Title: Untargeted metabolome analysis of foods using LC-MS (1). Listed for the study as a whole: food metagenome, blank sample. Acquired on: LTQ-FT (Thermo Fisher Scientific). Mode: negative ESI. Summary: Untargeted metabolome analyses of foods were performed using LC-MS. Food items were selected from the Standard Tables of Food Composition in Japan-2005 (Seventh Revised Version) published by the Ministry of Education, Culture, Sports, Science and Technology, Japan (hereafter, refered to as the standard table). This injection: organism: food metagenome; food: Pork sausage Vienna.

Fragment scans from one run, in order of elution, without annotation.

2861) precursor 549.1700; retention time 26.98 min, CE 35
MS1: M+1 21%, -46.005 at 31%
# mz|Relative intensity
503.3229|999
502.6102|301
457.1239|138
340.9024|115
383.7953|108
276.2039|100
398.1721|69
531.0527|65
511.3279|61
160.8731|58
346.9348|57
481.0554|46
434.3792|42
342.4124|34
489.0386|34
519.2202|32

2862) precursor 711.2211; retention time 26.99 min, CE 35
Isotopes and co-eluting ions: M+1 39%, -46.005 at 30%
# mz|Relative intensity
665.2433|999
692.4780|648
681.2667|639
693.4326|623
580.8239|451
662.4755|315
620.1226|304
663.9532|244
675.3058|162
667.2610|122
611.7442|110
545.8611|74
647.1223|74
327.9269|65

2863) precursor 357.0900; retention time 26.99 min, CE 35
# mz|Relative intensity
208.9521|999
339.1620|543
267.2454|411
115.9245|273
330.2849|269
280.1969|265
311.0957|243
271.3389|151
181.1751|139
228.1412|93
220.9160|82
216.9019|80
190.1788|79
286.2480|66
320.9183|58
313.1246|47
241.2474|44

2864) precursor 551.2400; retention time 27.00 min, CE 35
# mz|Relative intensity
275.2423|999
533.3168|207
505.4929|96
463.0203|50
507.8211|49
477.2677|45
397.4432|41
455.4439|41
304.1324|34
475.1488|32

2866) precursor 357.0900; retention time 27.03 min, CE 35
# mz|Relative intensity
339.2771|999
280.0446|291
209.0612|200
263.1915|187
340.2184|170
238.0567|126
183.8906|84
289.2808|62
211.1542|59
321.3856|54
245.1935|48
197.8625|37
130.0531|32
269.2452|32
267.1052|32

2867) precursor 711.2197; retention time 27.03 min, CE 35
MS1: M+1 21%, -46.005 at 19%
# mz|Relative intensity
604.9670|999
665.2010|477
416.9553|435
566.5245|381
694.1913|340
594.2964|290
676.3878|285
692.7311|260
669.9476|245
675.2966|214
702.0841|190
674.4797|142
613.3734|135
486.8178|107
637.2087|104
555.5911|102
435.1016|83
535.3192|76
456.4375|54
596.6941|37

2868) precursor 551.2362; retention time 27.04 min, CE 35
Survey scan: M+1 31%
# mz|Relative intensity
275.2034|999
504.9863|74
533.2258|73
304.0732|33

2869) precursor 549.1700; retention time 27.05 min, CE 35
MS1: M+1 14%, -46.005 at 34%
# mz|Relative intensity
503.2513|999
513.1096|133
530.5678|109
459.3304|108
443.0863|81
421.1224|68
403.4056|63
241.2236|58
505.0527|45
220.9801|41
384.1216|34
446.8806|31
270.3290|30

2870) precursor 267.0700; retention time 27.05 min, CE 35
# mz|Relative intensity
135.0301|999
207.1568|77
230.9845|73
223.1151|47
250.0336|47
190.7980|46
249.1878|41
205.8722|33
237.1262|31

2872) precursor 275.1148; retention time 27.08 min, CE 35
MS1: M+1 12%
# mz|Relative intensity
153.9543|999
208.0580|200
164.0519|36
146.0129|33

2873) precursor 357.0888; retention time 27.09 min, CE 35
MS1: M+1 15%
# mz|Relative intensity
339.1361|999
280.0594|357
340.0363|265
209.1075|155
313.0615|111
320.8815|104
208.0108|96
221.1318|90
210.9082|88
177.1093|75
278.2527|66
297.2239|62
240.1968|54
206.8709|48
328.1158|41
310.8652|40
300.0961|40
295.0894|35

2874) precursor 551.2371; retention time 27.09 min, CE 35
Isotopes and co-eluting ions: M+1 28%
# mz|Relative intensity
275.1756|999
455.1785|64
505.2266|53
515.3581|37

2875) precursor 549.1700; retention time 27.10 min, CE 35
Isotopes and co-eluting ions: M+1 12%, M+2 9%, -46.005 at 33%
# mz|Relative intensity
503.2250|999
442.8869|254
272.2869|204
425.0591|188
531.5063|155
530.1940|140
504.7925|112
517.0462|108
303.3193|77
445.1531|68
463.3341|67
460.7404|66
457.2880|65
160.8463|54
511.0347|48
243.0828|44
273.2040|39
255.1169|37

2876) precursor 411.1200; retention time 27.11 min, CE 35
# mz|Relative intensity
134.9735|999
273.0462|451
275.0405|157
280.8156|139
231.0588|121
374.9872|86
373.1411|78
343.1707|64
203.1361|64
296.8640|50
365.3630|44
159.9309|41
373.8010|31
393.0940|30

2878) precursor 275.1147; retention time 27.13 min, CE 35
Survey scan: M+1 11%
# mz|Relative intensity
153.9726|999
208.0198|192
146.1399|34

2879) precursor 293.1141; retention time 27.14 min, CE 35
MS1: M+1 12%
# mz|Relative intensity
275.0875|999
164.0701|141
127.9904|75
249.0589|68

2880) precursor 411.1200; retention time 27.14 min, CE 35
# mz|Relative intensity
134.9963|999
273.0916|471
393.0717|223
275.0742|182
231.0036|181
391.0765|153
365.1864|89
281.0750|75
367.3760|72
267.0843|48
375.3058|35
376.1884|33
249.0279|33

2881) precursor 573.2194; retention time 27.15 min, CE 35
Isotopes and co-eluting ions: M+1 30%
# mz|Relative intensity
275.2386|999
555.3038|78
526.9107|77
457.4662|64
554.4807|50
297.1906|34
452.9886|31

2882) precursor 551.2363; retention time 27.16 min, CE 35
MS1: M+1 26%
# mz|Relative intensity
275.2232|999
276.1688|930
516.1661|342
506.0152|203
454.0778|165
507.9061|133
461.9919|107
493.0974|101
306.3290|99
473.9113|95
463.7822|80
371.2454|65
460.9000|53
437.2598|51
387.1823|48
522.2834|43
491.2449|34
533.5765|32
439.1180|32
320.2477|32
459.9336|31

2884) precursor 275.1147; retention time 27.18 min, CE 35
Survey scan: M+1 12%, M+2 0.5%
# mz|Relative intensity
153.9612|999
208.0275|198
164.0621|34
145.9504|34

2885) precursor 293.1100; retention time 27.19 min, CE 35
# mz|Relative intensity
275.1039|999
164.0015|211
249.1406|98
127.9401|73

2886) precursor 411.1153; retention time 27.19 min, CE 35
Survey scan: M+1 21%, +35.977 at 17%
# mz|Relative intensity
134.9950|999
273.0492|558
230.9623|266
365.2308|190
275.1490|190
393.2385|158
373.2032|97
208.1311|82
348.9771|73
217.9466|70
317.1790|53
306.7416|41
202.9346|41
299.0119|40
391.2898|40
343.0974|39
317.8926|38
310.8608|33
319.2814|31

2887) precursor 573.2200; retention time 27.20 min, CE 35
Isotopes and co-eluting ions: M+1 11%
# mz|Relative intensity
275.0989|999
527.1033|111
554.2311|55
551.8084|41
506.0978|39
469.2557|36
443.6605|35
304.2727|34
207.9806|34

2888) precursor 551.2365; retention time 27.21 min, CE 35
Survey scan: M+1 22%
# mz|Relative intensity
276.1244|999
275.1893|865
505.7756|138
534.2166|89
508.3459|79
368.3111|68
506.4454|63
464.9442|60
468.2441|56
507.4877|50
544.0019|44
381.2433|34

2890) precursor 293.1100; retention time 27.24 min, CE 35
# mz|Relative intensity
275.1487|999
164.0753|85
128.0724|66
249.1204|47
257.8314|30

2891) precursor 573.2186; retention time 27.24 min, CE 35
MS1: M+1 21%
# mz|Relative intensity
275.2142|999
554.7855|100
476.7813|81
526.8492|64
523.5572|44
297.1285|40
306.1656|30
439.4629|30

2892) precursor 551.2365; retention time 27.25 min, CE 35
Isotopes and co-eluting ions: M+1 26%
# mz|Relative intensity
275.0841|999
276.1831|706
462.0653|306
534.3926|259
371.2620|173
544.0125|161
507.4893|149
468.9754|142
505.9767|105
270.1840|97
437.1362|81
436.1835|74
484.7167|62
533.6100|48
516.7370|47
515.9401|45
410.2393|44
305.2166|41
505.1063|38
213.9125|36
492.8061|31

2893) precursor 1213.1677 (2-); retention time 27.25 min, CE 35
# mz|Relative intensity
1191.7352|999
1191.0732|300
1980.1653|171
1169.3757|132
1096.2659|80
1182.3657|53
1167.9197|36
1118.1084|31

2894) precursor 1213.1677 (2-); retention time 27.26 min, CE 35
# mz|Relative intensity
1191.3354|999
1182.1857|80
1169.2812|63
1167.1292|46
1176.3296|32

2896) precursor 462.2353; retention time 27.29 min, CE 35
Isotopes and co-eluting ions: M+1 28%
# mz|Relative intensity
153.0266|999
193.0681|425
250.2715|255
444.0768|232
426.1337|110
349.1569|67
402.1107|51
304.2631|50
434.0571|45
415.7622|37
316.1496|36

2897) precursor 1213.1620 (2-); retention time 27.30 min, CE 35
# mz|Relative intensity
1191.3372|999
1169.0857|136
1167.3074|123
1182.5327|62
1145.3279|57
1169.8662|31

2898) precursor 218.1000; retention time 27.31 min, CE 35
# mz|Relative intensity
87.9110|999
188.0729|278
146.0061|134
187.0287|60

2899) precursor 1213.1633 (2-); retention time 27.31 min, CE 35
# mz|Relative intensity
1191.1823|999
1145.2054|77
1167.2362|68
1095.7367|61
1169.0967|60
1182.1758|59
1117.6693|46
1130.6279|40

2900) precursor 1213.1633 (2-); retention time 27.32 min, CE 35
# mz|Relative intensity
1191.4634|999
1192.2418|181
1167.5170|107
1169.4036|62
1182.1206|61
1176.5583|36
1183.0073|31

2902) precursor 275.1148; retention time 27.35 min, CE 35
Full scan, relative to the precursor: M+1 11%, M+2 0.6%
# mz|Relative intensity
153.9943|999
155.0550|844
209.1530|248
208.0482|174
257.9802|70
163.9720|47
137.8682|39
138.9971|39

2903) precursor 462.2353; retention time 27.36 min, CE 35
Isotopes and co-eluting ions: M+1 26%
# mz|Relative intensity
152.9950|999
193.1200|386
165.0555|175
443.8669|166
250.2414|151
417.8376|147
232.0901|106
426.1007|105
444.9192|89
370.3975|83
275.1930|75
408.3442|64
349.1838|63
373.9366|58
416.1301|57
340.2655|56
453.1946|54
306.0850|52
396.0770|30

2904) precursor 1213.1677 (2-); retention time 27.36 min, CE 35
# mz|Relative intensity
1191.1450|999
1191.7626|570
1167.4121|132
1169.4817|86
1145.4689|53
1182.6565|41
1108.6008|39
1096.0015|32

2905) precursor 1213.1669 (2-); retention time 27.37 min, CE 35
# mz|Relative intensity
1191.1074|999
1167.0963|147
1176.2524|90
1117.6469|68
1189.1467|68
1082.6543|54
1973.1598|48
1134.8701|45
1145.1155|42
1095.4723|42
1182.1031|33
1982.3142|33
1202.3325|30

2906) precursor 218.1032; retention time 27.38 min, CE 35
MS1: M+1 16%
# mz|Relative intensity
87.9910|999
188.0780|521
187.0590|152
146.0924|147
199.9407|57

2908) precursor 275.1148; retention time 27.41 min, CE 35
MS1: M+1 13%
# mz|Relative intensity
154.0035|999
155.0167|927
209.1270|252
208.1353|81
257.8184|80
147.0081|57
242.1338|55
191.0828|51
138.0305|45
214.0670|42
232.0579|34
164.1131|33

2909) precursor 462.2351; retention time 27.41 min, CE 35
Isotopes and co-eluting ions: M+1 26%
# mz|Relative intensity
193.0527|999
153.0857|863
250.0383|213
139.1077|199
416.0805|196
426.0779|145
444.0570|136
272.0944|100
365.0955|86
232.2714|78
349.3138|67
364.0244|64
315.2225|53
165.0086|52
354.3063|51
417.8307|42
316.1751|39
186.2365|38

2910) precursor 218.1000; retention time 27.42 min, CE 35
# mz|Relative intensity
87.8953|999
188.1494|629
187.1542|212
146.0607|140
174.0066|100
199.9545|64
130.0597|38

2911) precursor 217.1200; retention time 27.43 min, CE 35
# mz|Relative intensity
187.1488|999
199.0229|30

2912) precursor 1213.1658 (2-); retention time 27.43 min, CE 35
# mz|Relative intensity
1191.4067|999
1192.2612|359
1169.3679|153
1167.6914|128
1182.3291|101
1170.1323|51
1167.0376|47
1183.1820|38
1189.5641|32

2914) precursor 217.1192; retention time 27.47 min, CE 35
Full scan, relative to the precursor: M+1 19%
# mz|Relative intensity
187.0723|999

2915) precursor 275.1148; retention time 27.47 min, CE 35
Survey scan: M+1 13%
# mz|Relative intensity
154.0596|999
154.9763|919
209.1326|231
218.0927|159
208.1124|133
257.9760|128
242.0555|64
240.1141|47
146.9653|44
214.1604|43
138.1457|36
145.9311|32

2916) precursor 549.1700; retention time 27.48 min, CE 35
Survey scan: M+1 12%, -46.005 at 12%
# mz|Relative intensity
503.0977|999
530.3607|269
504.3985|189
423.0941|139
220.1520|125
531.6793|101
540.5379|81
425.0578|76
488.4459|64
178.9468|59
443.0645|57
433.3110|56
462.1506|55
461.3337|52
514.2187|49
511.3598|46
264.8637|46
340.9814|45
450.6652|35
338.3513|32

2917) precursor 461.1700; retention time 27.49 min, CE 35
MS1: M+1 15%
# mz|Relative intensity
425.1392|999
193.1140|705
442.9410|684
415.2067|672
430.1272|612
432.0596|575
371.2389|532
311.1240|528
135.1010|440
384.3725|438
315.2027|425
359.2274|400
153.1528|350
418.0745|326
363.3747|296
431.3507|293
428.9874|262
417.1584|251
434.3522|245
416.3722|243
426.2875|180
346.2658|166

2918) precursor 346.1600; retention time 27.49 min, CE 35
# mz|Relative intensity
328.1234|999
311.1163|116
301.9781|53
284.1964|32
329.0759|30

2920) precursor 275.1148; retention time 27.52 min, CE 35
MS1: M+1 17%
# mz|Relative intensity
153.9699|999
208.0880|170
164.1445|37
146.0985|32
213.0385|30

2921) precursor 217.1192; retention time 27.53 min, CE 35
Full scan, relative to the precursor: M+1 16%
# mz|Relative intensity
187.0742|999

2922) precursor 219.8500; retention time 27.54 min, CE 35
# mz|Relative intensity
201.8691|999
88.0117|394
172.9313|290
189.0104|242
174.1785|101
176.0448|74
88.9339|72
147.9198|64
191.9116|51
174.9061|33

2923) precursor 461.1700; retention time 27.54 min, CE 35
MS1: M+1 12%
# mz|Relative intensity
442.1734|999
315.1968|602
443.4019|222
296.9010|210
408.3382|193
359.0386|188
153.0990|173
190.0062|172
373.3784|167
170.9881|151
203.0753|125
365.2365|122
205.0367|113
451.4330|108
209.2553|106
376.0428|86
305.1423|85
193.2133|85
293.0251|78
319.3414|77
242.0533|76
221.0194|75

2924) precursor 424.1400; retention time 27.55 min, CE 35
# mz|Relative intensity
406.0885|999
388.1570|229
308.2206|62
346.1427|55
291.2475|43
286.1545|34
406.9692|33

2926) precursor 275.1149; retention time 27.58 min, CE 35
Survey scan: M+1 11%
# mz|Relative intensity
153.9727|999
208.0942|212
217.0542|49

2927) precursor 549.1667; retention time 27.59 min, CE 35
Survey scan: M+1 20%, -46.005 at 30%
# mz|Relative intensity
503.2138|999
504.2098|208
502.2313|198
453.4673|136
531.3261|128
450.5358|110
460.9410|92
511.4965|87
341.1979|76
417.2857|74
174.9111|62
458.9637|51
530.0308|49
505.4845|45
309.1104|45
263.0878|45
436.4015|39
348.3958|37
365.0767|33
485.9589|33
434.3087|31

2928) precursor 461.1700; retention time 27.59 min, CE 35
# mz|Relative intensity
315.3302|999
153.0692|410
443.3726|342
242.2841|324
134.9444|279
425.1532|235
415.9355|203
289.9659|196
411.9536|194
325.0988|189
417.4799|168
414.9530|156
219.2172|146
204.9529|146
306.2080|118
442.3538|111
371.0551|99
359.2376|87
386.2373|84
375.0929|68
285.0841|66
423.2854|59

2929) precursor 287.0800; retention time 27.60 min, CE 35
# mz|Relative intensity
124.9549|999
243.1455|81
122.8913|45
252.0197|40
269.1042|39
167.1235|31

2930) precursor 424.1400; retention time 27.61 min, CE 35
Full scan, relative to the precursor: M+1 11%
# mz|Relative intensity
406.2092|999
291.1976|129
388.1701|63
389.2058|55

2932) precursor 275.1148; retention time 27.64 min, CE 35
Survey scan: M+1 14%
# mz|Relative intensity
153.9791|999
208.1915|209
217.0097|55
145.8952|39
138.0333|31
257.1021|31
